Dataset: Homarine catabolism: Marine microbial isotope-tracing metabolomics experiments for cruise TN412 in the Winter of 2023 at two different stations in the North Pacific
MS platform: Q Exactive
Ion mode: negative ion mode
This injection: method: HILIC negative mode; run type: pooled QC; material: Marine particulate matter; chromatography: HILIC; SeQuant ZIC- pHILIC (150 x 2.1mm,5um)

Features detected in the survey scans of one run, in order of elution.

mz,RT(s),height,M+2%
168.041,1435,1.2e5,-
135.055,1436,1.6e5,-
222.915,1436,1.3e5,-
73.028,1437,2.4e5,-
61.017,1437,2.1e5,-
135.030,1437,1.8e5,-
89.013,1437,1.8e5,-
91.021,1438,1.8e5,-
121.029,1439,2.0e5,-
473.860,1440,2.3e5,-
250.940,1440,2.2e5,-
93.033,1442,2.3e5,-
135.019,1442,2.0e5,-
168.972,1443,1.5e5,-
177.947,1444,2.2e5,-
82.973,1445,2.1e5,-
214.081,1445,1.6e5,-
71.982,1445,2.5e5,-
154.061,1445,1.8e5,-
187.062,1454,2.2e5,-
82.974,1461,2.3e5,-
110.024,1464,2.5e5,-
79.029,1466,1.8e5,-
100.039,1466,1.8e5,-
124.001,1466,1.8e5,-
76.003,1468,2.2e5,-
102.019,1468,2.2e5,-
266.929,1470,2.1e5,-
91.021,1470,1.9e5,-
61.004,1470,1.3e5,-
200.957,1471,1.5e5,-
128.034,1471,1.2e5,-
230.947,1472,1.1e5,-
134.985,1473,1.1e5,-
146.985,1473,8.1e4,-
101.060,1474,1.9e5,-
102.989,1474,8.7e4,-
222.915,1475,1.4e5,-
89.023,1475,9.4e4,-
94.040,1475,6.0e4,-
129.030,1476,2.1e5,-
332.902,1476,1.2e5,-
220.084,1476,7.7e4,-
99.007,1476,6.8e4,-
102.055,1476,6.5e4,-
143.071,1480,3.4e4,-
156.942,1481,1.5e5,-
375.869,1481,1.3e5,-
522.807,1481,1.1e5,-
673.766,1481,7.6e4,-
562.799,1481,6.5e4,-
355.873,1482,1.6e5,-
456.835,1482,1.4e5,-
628.771,1482,1.2e5,-
246.904,1482,8.6e4,-
734.736,1482,6.6e4,-
195.052,1482,5.8e4,-
112.998,1482,4.9e4,-
140.034,1482,4.0e4,-
206.068,1482,3.8e4,-
228.089,1482,3.8e4,-
191.093,1482,3.2e4,-
383.857,1483,8.3e4,-
90.018,1483,6.0e4,-
144.029,1483,4.1e4,-
223.083,1483,4.1e4,-
288.896,1485,8.3e4,-
159.030,1485,7.1e4,-
538.781,1485,5.7e4,-
119.060,1485,4.2e4,-
103.029,1485,2.9e4,-
432.817,1485,2.3e5,-
366.844,1485,2.0e5,-
472.809,1485,7.9e4,-
328.850,1485,7.0e4,-
554.755,1485,5.2e4,-
195.088,1485,3.4e4,-
157.061,1485,3.1e4,-
448.791,1486,1.2e5,-
115.050,1486,7.6e4,-
180.932,1486,5.1e4,-
103.003,1486,4.9e4,-
93.028,1486,4.0e4,-
176.065,1486,3.8e4,-
173.083,1487,5.5e4,-
382.819,1488,1.3e5,-
464.764,1488,1.1e5,-
344.824,1488,7.6e4,-
99.044,1488,2.8e4,-
283.630,1488,2.5e4,-
398.793,1489,1.4e5,-
262.878,1489,1.1e5,-
200.942,1489,7.6e4,-
304.870,1489,7.2e4,-
404.827,1489,5.0e4,-
238.889,1489,4.9e4,-
153.041,1489,4.0e4,-
171.041,1489,3.8e4,-
156.951,1489,3.0e4,-
76.969,1490,4.1e4,-
322.842,1491,7.5e4,-
166.936,1491,4.7e4,-
221.890,1491,4.0e4,-
140.034,1492,4.0e4,-
482.737,1492,3.6e4,-
216.931,1492,3.4e4,-
144.954,1493,5.5e4,-
216.916,1493,4.8e4,-
169.061,1493,4.8e4,-
159.040,1493,4.3e4,-
596.669,1495,4.6e4,-
182.910,1495,3.8e4,-
200.058,1496,4.8e4,-
